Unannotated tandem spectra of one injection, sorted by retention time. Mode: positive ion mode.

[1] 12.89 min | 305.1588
154.968 8; 212.238 5; 263.955 8; 303.139 18; 305.158 100

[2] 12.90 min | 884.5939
89.054 21; 131.069 6; 133.082 11; 147.077 8; 165.090 8; 177.114 15; 233.187 19; 237.029 7; 277.226 15; 278.224 12; 303.247 6; 441.268 8; 587.850 6; 713.447 62; 713.548 6; 714.444 13; 714.470 9; 715.454 7; 867.552 6; 867.596 7; 868.574 9; 884.596 100

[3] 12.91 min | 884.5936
89.056 19; 119.044 11; 133.085 18; 165.083 7; 169.084 7; 175.090 9; 177.112 18; 191.139 6; 199.088 7; 233.190 31; 277.218 32; 303.140 6; 361.177 7; 713.443 56; 714.454 28; 715.463 6; 755.436 6; 758.492 6; 867.568 10; 868.568 8; 880.393 7; 884.594 100

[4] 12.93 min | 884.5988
80.946 5; 89.057 23; 97.057 4; 132.071 5; 133.081 18; 142.058 5; 147.076 5; 149.098 5; 177.109 4; 211.130 4; 233.187 11; 277.217 18; 294.972 4; 463.259 6; 523.261 5; 553.330 4; 581.374 5; 713.451 52; 714.447 34; 715.456 9; 817.477 5; 884.593 100

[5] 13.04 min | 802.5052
128.048 2; 200.102 2; 257.131 2; 307.261 2; 331.173 3; 347.141 2; 347.170 3; 391.196 2; 479.246 9; 544.324 3; 548.734 2; 551.310 2; 567.297 3; 577.846 2; 669.417 7; 729.403 3; 730.410 2; 781.530 2; 798.555 5; 799.552 6; 800.550 3; 802.502 100

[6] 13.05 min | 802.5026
165.142 2; 166.094 2; 172.064 2; 178.110 2; 184.887 2; 185.882 2; 259.108 3; 373.274 2; 375.199 3; 463.266 4; 500.788 2; 551.313 5; 567.291 3; 581.364 3; 669.420 5; 688.750 3; 729.401 5; 764.368 2; 798.544 13; 798.650 2; 799.584 3; 802.503 100

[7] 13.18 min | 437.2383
102.062 5; 184.895 4; 197.978 5; 269.009 4; 382.145 3; 432.242 3; 433.884 3; 434.758 12; 435.183 5; 435.229 20; 437.239 100

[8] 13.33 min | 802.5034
177.115 4; 215.089 3; 216.102 2; 227.135 2; 232.088 2; 234.196 2; 243.117 4; 246.111 3; 278.217 4; 318.840 2; 331.171 3; 375.201 6; 391.199 4; 463.252 3; 465.270 3; 669.428 5; 670.416 4; 689.378 3; 729.413 5; 798.545 10; 799.554 5; 802.500 100

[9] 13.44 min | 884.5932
89.055 19; 121.060 17; 133.084 22; 135.087 6; 147.077 9; 175.093 7; 177.108 11; 191.108 9; 221.140 8; 233.190 18; 277.221 9; 278.218 8; 303.234 7; 463.243 7; 713.448 98; 714.450 32; 715.447 8; 757.488 10; 757.548 8; 867.550 11; 868.560 12; 884.591 100

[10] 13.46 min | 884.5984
89.055 9; 91.057 7; 133.084 12; 147.083 10; 155.088 8; 221.127 5; 233.198 11; 277.216 16; 287.139 7; 309.188 6; 321.245 6; 435.214 6; 446.173 7; 507.269 7; 553.315 6; 603.417 6; 625.391 14; 713.448 100; 714.451 33; 715.469 11; 867.566 10; 884.592 90

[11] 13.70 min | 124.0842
121.968 6; 124.083 100

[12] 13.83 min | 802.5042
171.065 4; 199.090 2; 215.090 2; 243.125 3; 257.138 2; 271.141 2; 287.149 5; 359.204 3; 375.199 4; 419.218 3; 551.308 3; 567.299 4; 669.422 6; 670.413 2; 671.432 3; 714.470 3; 729.411 2; 798.509 2; 798.548 3; 799.459 2; 799.542 3; 802.501 100

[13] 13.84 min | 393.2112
107.964 3; 129.983 3; 158.960 3; 191.900 4; 205.119 4; 226.949 4; 262.072 2; 306.893 4; 323.016 4; 391.213 12; 393.210 100

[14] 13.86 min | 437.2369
90.973 5; 129.976 6; 184.889 4; 201.960 2; 204.961 5; 243.120 3; 298.966 4; 318.971 3; 372.983 5; 421.355 3; 435.190 4; 435.227 12; 435.275 12; 437.240 100

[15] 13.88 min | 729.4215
110.991 2; 160.011 3; 162.992 3; 283.265 4; 361.231 2; 419.251 2; 423.007 2; 497.794 2; 537.348 2; 559.354 2; 566.836 2; 588.498 2; 591.134 2; 641.061 2; 669.426 3; 670.406 2; 712.775 2; 726.454 2; 726.513 4; 726.600 4; 727.431 8; 729.424 100

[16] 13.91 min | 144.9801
121.964 100; 123.963 16; 131.961 11; 144.980 77

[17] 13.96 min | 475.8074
89.056 66; 90.974 33; 113.128 41; 121.062 29; 133.084 92; 144.076 44; 188.102 61; 233.194 54; 277.216 71; 306.911 29; 397.254 27; 409.258 27; 411.218 31; 411.750 51; 449.288 29; 459.281 100; 464.815 51; 465.318 59; 467.296 88; 467.800 99; 473.340 33; 475.802 86

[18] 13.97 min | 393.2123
90.978 7; 158.977 8; 260.076 4; 391.190 11; 391.243 8; 393.212 100

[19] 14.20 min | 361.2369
80.940 5; 90.974 5; 122.059 2; 226.952 23; 247.962 5; 290.935 4; 293.070 3; 299.125 3; 359.250 5; 361.239 100

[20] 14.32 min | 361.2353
90.973 6; 133.078 4; 158.963 3; 216.929 3; 226.953 17; 359.240 6; 361.238 100

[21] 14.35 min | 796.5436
89.056 19; 133.083 20; 134.089 5; 165.092 3; 177.111 7; 210.116 4; 221.136 3; 233.191 29; 234.200 3; 259.201 3; 277.219 12; 311.290 4; 463.246 3; 551.310 3; 567.293 3; 625.391 9; 669.414 4; 729.398 3; 779.520 7; 780.522 4; 794.560 5; 796.548 100

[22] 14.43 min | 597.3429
174.941 1; 189.073 1; 226.948 3; 229.000 1; 246.929 1; 261.136 1; 278.904 2; 323.089 1; 331.182 1; 360.209 2; 362.921 3; 371.233 1; 376.207 1; 456.228 1; 494.278 1; 500.310 2; 528.994 1; 529.254 1; 536.312 1; 594.377 1; 595.348 6; 597.345 100

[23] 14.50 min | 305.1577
90.977 1; 91.052 1; 177.047 2; 212.240 1; 221.135 1; 227.127 1; 238.909 1; 244.952 1; 259.041 2; 265.959 1; 271.153 2; 303.067 1; 303.143 11; 305.160 100

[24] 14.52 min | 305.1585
212.243 5; 238.950 3; 303.121 4; 303.155 6; 305.158 100

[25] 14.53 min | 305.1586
91.050 86; 123.941 71; 212.236 100; 303.149 64

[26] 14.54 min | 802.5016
155.065 3; 158.964 2; 199.097 2; 200.950 2; 216.093 2; 226.952 2; 271.144 3; 287.142 2; 311.293 3; 315.179 2; 333.165 3; 375.199 2; 463.252 2; 479.245 2; 551.309 3; 595.324 2; 713.447 2; 729.412 6; 798.551 8; 798.649 2; 799.537 2; 802.504 100

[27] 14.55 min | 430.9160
89.056 5; 90.972 50; 133.082 7; 157.083 6; 158.964 17; 177.104 5; 226.950 100; 227.944 6; 228.959 5; 233.196 6; 291.073 5; 294.945 11; 317.907 8; 362.230 6; 363.936 5; 367.208 7; 376.697 6; 415.260 35; 420.787 9; 428.239 15; 428.335 9; 428.741 17

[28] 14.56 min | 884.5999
87.039 14; 89.056 45; 117.066 8; 121.064 8; 123.078 9; 133.082 28; 147.081 12; 148.083 10; 149.094 8; 165.095 10; 177.106 7; 213.111 8; 226.950 12; 233.192 31; 247.208 7; 259.113 8; 259.200 8; 277.216 36; 278.213 13; 867.570 9; 868.565 10; 884.597 100

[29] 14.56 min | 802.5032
171.062 3; 188.064 2; 199.092 4; 200.098 2; 243.122 3; 259.119 2; 262.104 2; 271.151 3; 273.132 2; 287.149 3; 331.175 3; 362.940 2; 375.198 3; 430.911 2; 436.228 2; 463.261 3; 551.315 3; 729.414 3; 798.544 6; 799.541 2; 799.637 2; 802.502 100

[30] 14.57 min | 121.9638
107.071 5; 121.964 100

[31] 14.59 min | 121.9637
80.936 11; 121.963 100

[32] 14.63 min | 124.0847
122.967 8; 123.959 24; 124.084 100; 124.115 9

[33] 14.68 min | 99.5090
87.002 23; 88.002 53; 88.998 68; 96.007 22; 97.006 100; 97.047 38; 98.006 58

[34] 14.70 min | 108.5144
87.001 74; 87.017 39; 96.005 100; 98.010 75; 99.937 24

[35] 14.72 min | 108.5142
77.994 15; 79.991 9; 86.999 100; 87.995 8; 95.008 10; 95.989 9; 96.006 66; 98.940 7; 99.938 13; 100.945 8; 105.008 4; 106.012 10

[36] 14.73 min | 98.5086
86.003 13; 87.000 84; 87.054 11; 88.000 20; 96.006 100

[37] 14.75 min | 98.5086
82.991 7; 86.006 10; 87.000 100; 87.117 9; 88.999 7; 96.008 36; 97.005 16

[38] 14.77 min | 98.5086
87.000 100; 87.057 7; 89.001 7; 90.944 6; 95.971 7; 96.006 55; 97.007 22

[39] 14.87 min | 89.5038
77.996 6; 86.003 10; 87.000 100

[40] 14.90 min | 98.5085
77.996 5; 86.002 4; 86.998 73; 87.106 5; 90.943 9; 95.007 9; 96.006 100

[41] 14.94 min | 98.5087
77.992 4; 87.001 100; 87.073 6; 87.103 5; 90.003 9; 90.943 8; 96.006 92; 97.009 6

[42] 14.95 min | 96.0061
82.991 10; 86.004 7; 86.999 100; 90.944 12; 91.930 4; 94.112 4; 96.007 45

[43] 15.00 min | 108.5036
77.996 8; 87.001 100; 87.998 13; 90.943 9; 95.983 5; 96.006 41; 98.006 6; 99.945 13

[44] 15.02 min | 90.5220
76.930 6; 77.993 8; 79.992 9; 82.017 5; 87.000 100; 89.000 7

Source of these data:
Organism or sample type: Citrus sinensis
Instrument: maXis 4G
Material: leaf
Extract: ethanol (100%)
Dataset: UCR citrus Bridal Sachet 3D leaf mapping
